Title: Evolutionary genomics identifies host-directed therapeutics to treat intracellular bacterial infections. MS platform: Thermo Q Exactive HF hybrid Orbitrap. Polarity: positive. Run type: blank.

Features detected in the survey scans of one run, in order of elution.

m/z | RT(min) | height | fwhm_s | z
488.8730 | 12.73 | 2.2e5 | 2 | -
352.8976 | 12.73 | 2.0e5 | 2 | -
294.9389 | 12.73 | 1.8e5 | 3 | -
259.1518 | 12.73 | 1.8e5 | 3 | -
505.8631 | 12.73 | 1.7e5 | 2 | -
315.1780 | 12.73 | 1.4e5 | 2 | -
514.8754 | 12.73 | 1.4e5 | 2 | -
429.2405 | 12.73 | 1.4e5 | 2 | -
369.1316 | 12.73 | 1.1e5 | 3 | -
701.4098 | 12.73 | 1.0e5 | 2 | -
422.8821 | 12.73 | 1.0e5 | 3 | -
641.8384 | 12.73 | 9.8e4 | 2 | -
303.1780 | 12.73 | 9.2e4 | 2 | -
301.1625 | 12.73 | 8.6e4 | 2 | -
359.2042 | 12.73 | 8.5e4 | 3 | -
413.1577 | 12.73 | 7.8e4 | 2 | -
345.1885 | 12.73 | 7.8e4 | 2 | -
453.1677 | 12.73 | 7.5e4 | 2 | -
492.4781 | 12.73 | 7.5e4 | 3 | -
309.1309 | 12.74 | 4.2e5 | 3 | 1
351.0994 | 12.74 | 3.5e5 | 2 | -
634.8763 | 12.74 | 2.8e5 | 2 | -
702.8642 | 12.74 | 2.5e5 | 2 | -
556.8606 | 12.74 | 2.0e5 | 2 | -
446.8881 | 12.74 | 1.9e5 | 2 | -
242.9256 | 12.74 | 1.6e5 | 2 | -
770.8516 | 12.74 | 1.4e5 | 2 | -
624.8485 | 12.74 | 1.3e5 | 2 | -
241.1048 | 12.74 | 1.2e5 | 4 | -
312.1935 | 12.74 | 9.4e4 | 4 | -
490.8701 | 12.74 | 7.5e4 | 2 | -
258.0978 | 12.75 | 4.1e5 | 11 | -
488.9561 | 12.75 | 3.6e5 | 2 | -
299.3170 | 12.75 | 3.2e5 | 2 | 1
556.9437 | 12.75 | 2.3e5 | 2 | -
258.1156 | 12.75 | 1.6e5 | 3 | -
536.8788 | 12.75 | 1.2e5 | 2 | -
624.9311 | 12.75 | 1.1e5 | 2 | -
259.2858 | 12.75 | 9.9e4 | 2 | -
259.2494 | 12.75 | 9.9e4 | 1 | -
297.3013 | 12.75 | 8.9e4 | 2 | -
270.1464 | 12.75 | 8.5e4 | 3 | -
604.8660 | 12.75 | 8.3e4 | 2 | -
313.2960 | 12.75 | 7.4e4 | 1 | -
264.9284 | 12.75 | 2.5e5 | 2 | -
231.2547 | 12.75 | 2.2e5 | 2 | -
420.9686 | 12.75 | 2.2e5 | 2 | -
400.9033 | 12.75 | 2.0e5 | 2 | -
284.9934 | 12.75 | 1.7e5 | 2 | -
468.8912 | 12.75 | 1.7e5 | 2 | -
344.3385 | 12.75 | 1.6e5 | 2 | -
332.9158 | 12.75 | 1.6e5 | 2 | -
384.3698 | 12.75 | 1.3e5 | 1 | -
526.9329 | 12.75 | 1.2e5 | 1 | -
328.1758 | 12.75 | 1.0e5 | 2 | -
285.3014 | 12.75 | 7.5e4 | 2 | -
458.9454 | 12.75 | 7.3e4 | 1 | -
372.1843 | 12.76 | 9.0e4 | 5 | -
349.9061 | 12.76 | 7.0e4 | 2 | -
232.9081 | 12.76 | 1.1e5 | 4 | -
300.8954 | 12.77 | 1.6e5 | 4 | -
368.8830 | 12.77 | 1.3e5 | 4 | -
436.8708 | 12.77 | 1.0e5 | 2 | -
540.8898 | 12.77 | 9.5e4 | 2 | -
556.8607 | 12.77 | 9.1e4 | 2 | -
472.9026 | 12.77 | 7.7e4 | 3 | -
424.8969 | 12.78 | 8.0e4 | 4 | -
408.9193 | 12.78 | 7.8e4 | 4 | -
340.9319 | 12.78 | 7.5e4 | 5 | -
272.9445 | 12.81 | 1.2e5 | 6 | -
304.8947 | 12.81 | 8.8e4 | 9 | -
379.0138 | 12.83 | 1.5e5 | 1 | -
513.8430 | 12.83 | 1.2e5 | 1 | -
573.9006 | 12.83 | 1.1e5 | 1 | -
425.2876 | 12.85 | 9.4e4 | 10 | 1
420.3324 | 12.86 | 1.2e5 | 11 | -
368.4253 | 12.86 | 1.0e5 | 10 | 1
309.2272 | 12.87 | 1.3e5 | 13 | -
340.9219 | 13.00 | 7.1e4 | 21 | -
323.9318 | 13.02 | 1.9e5 | 20 | -
296.9709 | 13.02 | 1.3e5 | 19 | -
273.9548 | 13.03 | 8.7e4 | 14 | -
300.9157 | 13.04 | 7.9e4 | 18 | -
255.9443 | 13.04 | 2.3e5 | 19 | 1
282.9051 | 13.05 | 2.1e5 | 20 | -
350.8927 | 13.07 | 2.6e5 | 23 | -
418.8802 | 13.08 | 1.4e5 | 29 | 1
339.0688 | 13.08 | 8.4e4 | 38 | -
